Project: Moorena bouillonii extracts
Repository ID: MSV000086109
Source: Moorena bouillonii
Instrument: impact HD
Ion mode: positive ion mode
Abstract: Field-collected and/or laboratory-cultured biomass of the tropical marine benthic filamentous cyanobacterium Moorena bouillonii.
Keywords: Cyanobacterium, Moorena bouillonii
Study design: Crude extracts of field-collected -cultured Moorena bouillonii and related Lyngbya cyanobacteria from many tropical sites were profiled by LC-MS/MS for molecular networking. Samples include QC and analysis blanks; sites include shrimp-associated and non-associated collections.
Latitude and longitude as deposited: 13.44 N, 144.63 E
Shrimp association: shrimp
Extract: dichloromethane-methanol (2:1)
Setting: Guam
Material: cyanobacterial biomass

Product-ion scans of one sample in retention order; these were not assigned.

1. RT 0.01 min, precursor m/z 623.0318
High (> 30 %): m/z 477.9862	540.0045	623.0323
Mid (5–30 %): m/z 289.9311	331.9445	351.9517	393.9637	413.9713	415.9669	455.9836	457.9789	475.9901	541.0063	558.0156
Low (≤ 5 %): m/z 290.9164	291.9269	353.9471	373.9563	395.9597	478.9845

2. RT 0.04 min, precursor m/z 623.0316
High (> 30 %): m/z 477.9857	540.0040	623.0317
Mid (5–30 %): m/z 289.9319	331.9443	351.9510	393.9636	413.9710	415.9676	455.9830	475.9901	541.0076	558.0149
Low (≤ 5 %): m/z 269.9244	287.9358	290.9169	291.9265	333.9409	395.9596	457.9783	559.0159

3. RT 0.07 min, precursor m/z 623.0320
High (> 30 %): m/z 477.9858	540.0043	558.0151	623.0319
Mid (5–30 %): m/z 289.9312	331.9438	351.9515	393.9642	413.9713	415.9666	455.9836	457.9792	475.9912	541.0085
Low (≤ 5 %): m/z 125.9654	269.9237	290.9169	291.9270	329.9483	353.9470	373.9567	395.9612

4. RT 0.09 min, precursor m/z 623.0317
High (> 30 %): m/z 477.9861	540.0038	623.0309
Mid (5–30 %): m/z 289.9312	331.9442	351.9510	353.9470	393.9639	413.9708	415.9666	455.9834	457.9777	475.9894	541.0074	558.0154
Low (≤ 5 %): m/z 269.9242	333.9392	373.9574	395.9598	478.9831

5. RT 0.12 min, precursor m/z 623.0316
High (> 30 %): m/z 477.9861	540.0038	623.0311
Mid (5–30 %): m/z 289.9308	331.9439	351.9517	353.9484	393.9644	413.9705	415.9668	455.9827	457.9785	475.9898	541.0061	558.0150
Low (≤ 5 %): m/z 269.9233	287.9362	290.9156	291.9282	373.9570	395.9604	478.9839

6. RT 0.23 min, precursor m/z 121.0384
High (> 30 %): m/z 77.0058	79.0218	103.0254	105.0415
Mid (5–30 %): m/z 91.0236	95.0182	105.0160	106.0444
Low (≤ 5 %): m/z 80.0250	81.0033	102.0173	104.0325

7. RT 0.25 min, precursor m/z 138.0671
High (> 30 %): m/z 77.0059	91.0236	103.0255	119.0081	121.0376
Mid (5–30 %): m/z 81.0003	92.0277	93.0402	94.0116	95.0184	102.0182	104.0292	105.0172	120.0096	122.0412	136.0365
Low (≤ 5 %): m/z 83.0117	107.9964

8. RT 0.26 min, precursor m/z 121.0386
High (> 30 %): m/z 103.0258	105.0413
Mid (5–30 %): m/z 77.0061	79.0220	95.0193	104.0289	105.0176
Low (≤ 5 %): m/z 78.0111	80.0253	81.0019	91.0241	102.0167	106.0441

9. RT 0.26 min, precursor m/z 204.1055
High (> 30 %): m/z 107.0210
Mid (5–30 %): m/z 79.0220	172.0764	186.0923
Low (≤ 5 %): m/z 70.0301	77.0056	84.9967	88.0447	98.0306	100.0838	102.0657	105.0159	108.0255	132.0554	144.0554	173.0778

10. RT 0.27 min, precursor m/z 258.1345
High (> 30 %): m/z 105.0408	213.0739
Mid (5–30 %): m/z 103.0255	107.0203	119.0217	121.0388	152.0394	157.0423	160.0533	165.0476	167.0650	168.0661	170.0492	171.0606	185.0769	195.0606	198.0499	214.0776	229.1146
Low (≤ 5 %): m/z 91.0232	121.0020	129.0432	139.0605	139.0990	142.0543	143.0507	157.0798	183.0616

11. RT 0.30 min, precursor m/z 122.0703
High (> 30 %): m/z 77.0065	79.0226	103.0253	105.0416
Mid (5–30 %): m/z 95.0196	104.0299	105.0155	106.0449
Low (≤ 5 %): m/z 80.9999	96.0205	106.0176

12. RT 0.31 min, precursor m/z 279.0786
High (> 30 %): m/z 108.0163	124.0610	155.9889	204.0258
Mid (5–30 %): m/z 92.0192	95.0302	122.0450	125.0640	186.0135	213.0962	279.0785
Low (≤ 5 %): m/z 65.0037	81.0128	93.0252	105.0416	107.0318	109.0200	110.0318	123.0523	125.0450	156.9922	157.9852	187.0163	196.0683	205.0281	206.0230	214.0989	277.0030

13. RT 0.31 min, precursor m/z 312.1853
High (> 30 %): m/z 213.0739
Mid (5–30 %): m/z 100.0825	107.0212	167.0648	185.0762	195.0618	214.0768
Low (≤ 5 %): m/z 83.0537	91.0236	105.0408	119.0229	129.0440	142.0540	152.0393	157.0424	157.0789	165.0470	166.0541	168.0693	170.0522	171.0583	177.0508	183.0597	186.0800	196.0666	198.0502	215.0780	312.1833

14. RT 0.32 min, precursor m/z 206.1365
High (> 30 %): m/z 105.0429	107.0208
Mid (5–30 %): m/z 79.0214	84.9292	91.0248	95.0170	96.0140	103.0252	117.0430	121.0397	124.0349	130.0435	131.0614	134.0730	139.0582	166.1016	206.1374
Low (≤ 5 %): m/z 122.0731	143.0591

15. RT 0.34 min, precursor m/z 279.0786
High (> 30 %): m/z 105.0417	108.0163	124.0608	155.9890	204.0258
Mid (5–30 %): m/z 92.0189	107.0320	122.0450	123.0530	125.0640	186.0140	213.0955	261.9783	277.0006	277.1581	279.0778
Low (≤ 5 %): m/z 65.0032	93.0272	95.0300	95.0575	103.0252	106.0454	110.0315	145.0791	156.9922	195.0705	205.0263	216.1560

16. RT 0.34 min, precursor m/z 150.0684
High (> 30 %): m/z 103.0255	105.0416
Mid (5–30 %): m/z 77.0064	79.0220	106.0440
Low (≤ 5 %): m/z 80.0260	91.0236	95.0194	104.0295	105.0171	109.9820

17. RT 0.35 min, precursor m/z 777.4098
High (> 30 %): m/z 178.1026
Mid (5–30 %): m/z 179.1057	282.1208	291.1948	319.1914	459.2073	460.2097	777.4064
Low (≤ 5 %): m/z 88.0452	107.0191	150.0687	163.0794	180.1082	222.0567	283.1211	308.1187	345.1610	373.1956	384.1434	390.2381	391.1951	426.2445	434.2604	440.2403	441.1956	444.2772	600.3260	601.3267

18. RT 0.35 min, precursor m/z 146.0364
High (> 30 %): m/z 91.0238	117.0310	118.0380
Mid (5–30 %): m/z 89.0081	92.0268	119.0401
Low (≤ 5 %): m/z 90.0142	96.9762	103.0240	109.0719	116.0227	144.0189

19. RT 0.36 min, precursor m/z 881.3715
High (> 30 %): m/z 100.0829	881.3712
Mid (5–30 %): m/z 101.0861
Low (≤ 5 %): m/z 70.0308	85.0572	125.0705	153.0679	196.0249	214.0367	327.2166	367.0329	465.0770	537.1360	538.1354	809.3087	810.3174	821.3496	822.3480	839.3616	863.3669

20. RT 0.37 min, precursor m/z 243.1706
High (> 30 %): m/z 105.0413	243.1700
Mid (5–30 %): m/z 103.0251	106.0456	173.0869
Low (≤ 5 %): m/z 77.0067	79.0216	95.0206	105.0174	107.0206	139.0971	174.0863

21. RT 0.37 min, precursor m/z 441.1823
High (> 30 %): m/z 100.0831	196.0235	214.0357
Mid (5–30 %): m/z 101.0864	125.0709	135.0559	153.0691	171.9873	367.0327	439.1769	439.2274
Low (≤ 5 %): m/z 105.0394	107.0576	111.0529	140.0816	147.0575	153.9719	159.0947	169.0803	171.0802	178.0107	197.0270	198.0192	215.0406	216.0320	357.0679	368.0378	385.0464

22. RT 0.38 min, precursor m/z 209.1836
High (> 30 %): m/z 139.0984	209.1842
Mid (5–30 %): m/z 69.0102	105.0410	109.0387	117.0421	140.1013
Low (≤ 5 %): m/z 91.0244	93.0410	107.0563	115.9733	119.0581	123.0544	137.0418	165.0438	180.0414	194.0875

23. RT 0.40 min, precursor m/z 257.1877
High (> 30 %): m/z 105.0413	257.1874
Mid (5–30 %): m/z 103.0252	153.1153	187.1036
Low (≤ 5 %): m/z 77.0045	79.0224	83.0276	95.0191	106.0463	117.0433	121.0739	145.0787	154.1197	155.0628	165.0468	182.0860	186.0974	188.1069	197.0790	200.0738	213.0490	229.1175	242.0872

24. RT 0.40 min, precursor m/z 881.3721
High (> 30 %): m/z 100.0828	881.3729
Mid (5–30 %): m/z 537.1326	809.3147
Low (≤ 5 %): m/z 101.0868	391.1281	444.2735	462.2779

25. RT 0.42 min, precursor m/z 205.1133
High (> 30 %): m/z 121.0623
Mid (5–30 %): m/z 105.0422	106.0373	120.0530	122.0641	129.0441	134.0326	134.0720	148.0908
Low (≤ 5 %): m/z 105.9359	119.0628	144.0214	159.0598	162.0348

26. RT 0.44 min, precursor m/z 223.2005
High (> 30 %): m/z 153.1160	223.2003
Mid (5–30 %): m/z 83.0283	105.0405	128.0361	181.0451
Low (≤ 5 %): m/z 79.0224	91.0235	118.0456	120.0187	129.0464	135.0551	147.0981	152.0397	154.1176	156.9130	165.0493	178.0515	179.0638

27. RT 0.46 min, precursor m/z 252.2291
High (> 30 %): m/z 170.1449	252.2287
Mid (5–30 %): m/z 71.0275	81.0387	83.0530	88.0555	91.0227	95.0548	121.0748	125.0810	145.0803	165.0475	166.0542	179.0656	181.0457	207.1667	221.0447	222.0506	222.0730	250.2024
Low (≤ 5 %): m/z 95.0180	107.0569	117.0419	131.0580	194.0494	219.1567	223.0692	238.0487

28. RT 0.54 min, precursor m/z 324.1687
High (> 30 %): m/z 105.0408	191.1351	225.1248	244.0970
Mid (5–30 %): m/z 87.9905	107.0577	111.0180	117.0460	119.0589	123.0521	135.0889	143.0613	147.0566	147.0950	154.9583	159.0572	159.0947	182.0924	185.0741	195.0122	221.0281	239.0768	242.1575	247.0564	264.1441

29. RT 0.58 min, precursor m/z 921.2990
High (> 30 %): m/z 100.0830	885.3219	921.2989
Mid (5–30 %): m/z 101.0863	886.3252	887.3218	888.3215
Low (≤ 5 %): m/z 85.0574	171.9857	182.0083	200.0179	267.1931	327.2183	353.0178	541.0842	577.0617	579.0613	825.3021	827.2850	828.2872	843.3144	863.2610	881.3033	882.3104	889.3232	917.2842	918.2842	919.2876

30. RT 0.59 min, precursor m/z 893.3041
High (> 30 %): m/z 100.0830	857.3252	893.3020
Mid (5–30 %): m/z 101.0861	858.3306	859.3231
Low (≤ 5 %): m/z 84.0498	85.0572	171.9875	178.0112	196.0236	214.0364	267.1957	285.2040	367.0331	555.1027	557.0944	591.0770	593.0735	785.2744	787.2602	839.3160	860.3235	861.3223	875.2855	876.2956

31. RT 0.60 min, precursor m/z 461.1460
High (> 30 %): m/z 100.0830	182.0068	200.0193
Mid (5–30 %): m/z 101.0861	107.0573	143.0380	153.9732	171.9855	201.0229	349.1224	353.0175	371.0298
Low (≤ 5 %): m/z 108.0611	115.0042	135.0559	140.0828	145.0347	153.0687	171.0364	183.0103	184.0033	202.0159	207.0152	224.0198	312.9847	335.0062	354.0220	355.0143

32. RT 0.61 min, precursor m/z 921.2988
High (> 30 %): m/z 100.0829	885.3217	921.2988
Mid (5–30 %): m/z 101.0862	886.3251	887.3201	888.3215
Low (≤ 5 %): m/z 85.0572	171.9853	182.0064	200.0194	267.1922	327.2178	353.0172	541.0847	543.0833	577.0625	579.0602	825.2980	827.2839	861.2878	863.2766	889.3205

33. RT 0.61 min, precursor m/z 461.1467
High (> 30 %): m/z 100.0830	182.0071	200.0190
Mid (5–30 %): m/z 101.0862	107.0572	143.0376	171.9854	201.0224	353.0171	371.0283
Low (≤ 5 %): m/z 79.0219	108.0611	115.0041	135.0566	140.0827	153.0682	153.9731	171.0368	183.0105	202.0155	207.0154	220.0914	312.9855	335.0058	340.1169	349.1230	354.0182	355.0140

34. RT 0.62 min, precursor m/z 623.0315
High (> 30 %): m/z 477.9854	540.0045	623.0317
Mid (5–30 %): m/z 331.9438	351.9532	393.9647	413.9719	415.9671	455.9836	457.9789	475.9897	541.0068	558.0153
Low (≤ 5 %): m/z 289.9306	290.9166	353.9466

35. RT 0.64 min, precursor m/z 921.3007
High (> 30 %): m/z 100.0830	885.3217	921.3019
Mid (5–30 %): m/z 101.0860	861.2981	863.3051	886.3250	887.3218	888.3236
Low (≤ 5 %): m/z 85.0575	171.9861	182.0074	200.0196	267.1935	327.2195	353.0186	541.0859	543.0814	577.0625	579.0612	595.0928	827.2901	862.2991	864.3058	865.3118	889.3228

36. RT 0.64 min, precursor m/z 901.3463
High (> 30 %): m/z 100.0831	899.3375	901.3479
Mid (5–30 %): m/z 101.0864
Low (≤ 5 %): m/z 85.0571	171.9856	196.0240	214.0368	267.1927	327.2192	349.0251	367.0359	555.1008	557.1121	827.2816	829.2905	839.3152	841.3193	859.3364	865.3774	866.3868

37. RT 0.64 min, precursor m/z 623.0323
High (> 30 %): m/z 477.9858	540.0044	623.0320
Mid (5–30 %): m/z 289.9317	331.9445	351.9521	393.9650	413.9716	415.9662	455.9828	457.9786	475.9898	541.0073	558.0156
Low (≤ 5 %): m/z 353.9478	478.9832

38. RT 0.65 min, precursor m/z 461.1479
High (> 30 %): m/z 100.0829
Mid (5–30 %): m/z 101.0867	107.0574	171.9858	182.0069	196.0232	200.0191	214.0364	353.0182	432.1407
Low (≤ 5 %): m/z 79.0216	105.0397	115.0033	140.0839	143.0389	153.9736	168.0832	171.0376	183.0098	185.1092	312.9842	349.1234	367.0334	371.0286	385.0457	424.0895	458.9715	459.2618

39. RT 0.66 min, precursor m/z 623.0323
High (> 30 %): m/z 477.9853	540.0043	623.0317
Mid (5–30 %): m/z 289.9312	331.9438	351.9519	393.9642	413.9708	415.9672	455.9829	457.9790	475.9898	541.0071	558.0156
Low (≤ 5 %): m/z 269.9237	287.9359	290.9161	291.9264	353.9470	478.9852

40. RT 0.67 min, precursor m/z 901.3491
High (> 30 %): m/z 100.0828	899.3372	901.3472
Mid (5–30 %): m/z 101.0866
Low (≤ 5 %): m/z 85.0568	171.9853	196.0241	214.0356	267.1942	327.2180	367.0328	555.1040	557.1103	559.1137	827.2809	829.2912	839.3105	841.3318	865.3757

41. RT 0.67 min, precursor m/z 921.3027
High (> 30 %): m/z 100.0830	885.3218	921.3062
Mid (5–30 %): m/z 101.0864	861.2993	862.3018	863.3077	864.3140	865.3152	886.3256	887.3218	888.3202
Low (≤ 5 %): m/z 85.0563	86.0642	171.9848	196.0235	200.0195	214.0362	327.2150	541.0862	577.0604	579.0544	595.0942	597.1010	813.2711	825.3046	827.3403	866.3136

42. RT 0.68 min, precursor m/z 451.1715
High (> 30 %): m/z 100.0827	196.0239	214.0361
Mid (5–30 %): m/z 101.0863	107.0579	109.0730	171.9856	197.0280	215.0397	367.0328	385.0432	412.2012	414.2112	448.1768	449.1831
Low (≤ 5 %): m/z 85.0597	137.0707	140.0834	153.9747	173.0533	238.0349	312.9855	368.0419	396.1992	413.2031	415.2125	416.2156	449.2180

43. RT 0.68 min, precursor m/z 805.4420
High (> 30 %): m/z 164.0858	501.2560	502.2597
Mid (5–30 %): m/z 88.0446	165.0891	178.1023	194.0633	222.0593	238.1283	277.1785	305.1752	326.1286	368.1785	376.2160	377.2181	386.1880	420.2440	483.2462	787.4282	805.4405
Low (≤ 5 %): m/z 150.0683	278.1811	298.1332	308.1165	327.1318	387.1923	484.2465	503.2638

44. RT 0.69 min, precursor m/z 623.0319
High (> 30 %): m/z 477.9861	540.0044	623.0316
Mid (5–30 %): m/z 289.9316	331.9446	351.9510	393.9643	413.9710	415.9663	455.9830	457.9801	475.9899	541.0060	558.0154
Low (≤ 5 %): m/z 269.9246	287.9364	290.9153	373.9562	395.9594

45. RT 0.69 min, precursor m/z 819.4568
High (> 30 %): m/z 178.1025	501.2562
Mid (5–30 %): m/z 179.1057	326.1286	502.2599	819.4568
Low (≤ 5 %): m/z 88.0449	163.0779	194.0626	222.0602	238.1291	291.1950	319.1916	320.1948	327.1311	368.1776	386.1887	390.2319	391.2363	434.2592	483.2453	484.2501	503.2620	801.4453

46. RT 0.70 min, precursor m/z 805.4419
High (> 30 %): m/z 164.0857	501.2561	502.2596
Mid (5–30 %): m/z 88.0449	150.0690	165.0878	194.0623	222.0587	238.1288	277.1776	278.1817	305.1748	326.1283	327.1329	376.2156	386.1879	420.2451	483.2450	503.2594	805.4399
Low (≤ 5 %): m/z 178.1023	298.1320	308.1180	368.1800	377.2200	387.1929	614.3434	787.4302

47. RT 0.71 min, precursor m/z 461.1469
High (> 30 %): m/z 86.0651	107.0574	171.9857	196.0242	214.0365	367.0336
Mid (5–30 %): m/z 100.0842	115.0031	140.0830	143.0383	153.9734	197.0269	215.0397	216.0332	312.9836	349.1229	368.0371	385.0447
Low (≤ 5 %): m/z 128.0824	153.0679	156.0796	189.9969	198.0200	235.1646	325.0211	349.0232	369.0327	458.9716

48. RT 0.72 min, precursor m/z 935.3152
High (> 30 %): m/z 100.0830	899.3379	935.3150
Mid (5–30 %): m/z 101.0864	900.3417	901.3369	902.3387
Low (≤ 5 %): m/z 85.0570	171.9861	196.0243	214.0367	267.1935	327.2176	367.0337	555.1015	591.0776	593.0757	827.2792	828.2838	839.3174	863.2570	875.2929	903.3385

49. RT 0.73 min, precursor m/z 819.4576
High (> 30 %): m/z 178.1026	501.2565
Mid (5–30 %): m/z 179.1061	326.1290	502.2599	819.4571
Low (≤ 5 %): m/z 88.0447	98.0303	150.0690	163.0778	194.0627	222.0603	238.1295	291.1952	298.1325	319.1920	368.1780	386.1899	390.2326	434.2608	483.2456	484.2486	503.2635	801.4501

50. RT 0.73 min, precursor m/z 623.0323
High (> 30 %): m/z 477.9862	540.0043	623.0318
Mid (5–30 %): m/z 289.9316	331.9442	351.9515	393.9645	413.9705	415.9679	455.9839	457.9788	475.9897	541.0089	558.0154

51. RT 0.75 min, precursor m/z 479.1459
High (> 30 %): m/z 100.0830
Mid (5–30 %): m/z 101.0864	168.0812	185.1086	196.0247	214.0361	341.2342	424.0909	461.1566	461.6586	462.1562	466.1025	468.1007
Low (≤ 5 %): m/z 85.0576	107.0581	136.0508	171.9853	278.0343	323.2215	333.0798	342.2386	367.0331	394.0420	426.0874	462.6572	463.1577	467.1061	469.1024
